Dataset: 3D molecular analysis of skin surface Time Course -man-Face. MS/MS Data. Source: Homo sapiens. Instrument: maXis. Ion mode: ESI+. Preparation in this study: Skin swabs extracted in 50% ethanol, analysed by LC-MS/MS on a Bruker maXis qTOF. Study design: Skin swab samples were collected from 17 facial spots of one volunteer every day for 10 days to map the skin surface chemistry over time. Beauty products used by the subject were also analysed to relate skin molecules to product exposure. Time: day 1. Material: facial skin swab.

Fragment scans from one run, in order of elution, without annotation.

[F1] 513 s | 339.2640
strong (>30%): 339.2650 337.1025
medium (5-30%): 337.2122 321.3175 300.0839 296.3582 290.2265 273.1689 263.2669 204.1750 165.1206 156.1390

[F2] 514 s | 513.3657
strong (>30%): 513.3605 511.3471 510.8474 510.3470
medium (5-30%): 511.8544 511.4529 511.1919 503.3653 486.3997 463.1912 429.2856 396.0543 389.2474 387.2592 378.9152 329.2414 297.2156 290.2436 289.2273 272.1864 253.8744 243.9400 231.1982 226.9537 197.1329 149.1317 142.9317 128.9528

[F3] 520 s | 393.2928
strong (>30%): 393.2982 167.0306 149.0225 121.0275
medium (5-30%): 391.3238 391.2293 384.0117 375.0513 373.2073 370.8350 334.1023 327.0065 275.2787 255.1956 219.2313 218.9661 200.9518 199.1446 179.1800 168.0337 152.1707 151.0581 150.0227 149.0857 148.9812 148.8709 144.0930 113.1343

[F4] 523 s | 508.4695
strong (>30%): 508.4675 491.4634 490.4597
medium (5-30%): 506.8631 506.2897 505.9807 505.3989 505.2960 483.2137 471.7154 453.3578 448.0804 444.3428 441.2981 440.3412 413.2648 298.2767 282.2398 280.2605 271.1530 270.2414 266.2334 257.2469 256.2615 255.2320 244.0985 227.9473 215.8377

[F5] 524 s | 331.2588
strong (>30%): 331.2568 319.3887 293.2478
medium (5-30%): 329.2450 329.2197 329.1800 327.0097 302.2808 264.9392 255.2652 222.1789 195.1427 191.1734

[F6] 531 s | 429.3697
strong (>30%): 429.3696 426.3562 226.9520
medium (5-30%): 427.3606 425.3279 413.3622 362.9417 360.3245 350.8259 315.2914 262.8637 243.2070 239.0626 228.9522 227.9574 217.1673 204.0927 187.1443 187.1116 175.1111 174.8979 169.0982 159.1101 158.9655 147.1169 131.0860 120.0970 119.0893

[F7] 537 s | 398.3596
strong (>30%): 398.3618 356.3178 338.3063 132.1027
medium (5-30%): 395.2312 378.1875 365.8615 357.3199 351.2251 339.3193 338.2330 333.1970 330.0583 329.2633 317.3612 267.2640 241.8402 229.1511 212.9790 165.9863 140.8526
weak (<5%): 338.9655

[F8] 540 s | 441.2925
strong (>30%): 441.2988 438.4940 425.3794
medium (5-30%): 439.5186 439.5076 435.6889 432.6533 426.3878 371.1570 299.7914 263.8198 255.0016 240.1040 214.8478 171.0085

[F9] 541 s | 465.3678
strong (>30%): 465.3701
medium (5-30%): 463.2556 428.2307 367.3094 306.1201
weak (<5%): 463.3755 460.2021 459.7539 402.8923 326.0424 318.9870 296.1872 284.1993 226.9539 166.1145 165.9734
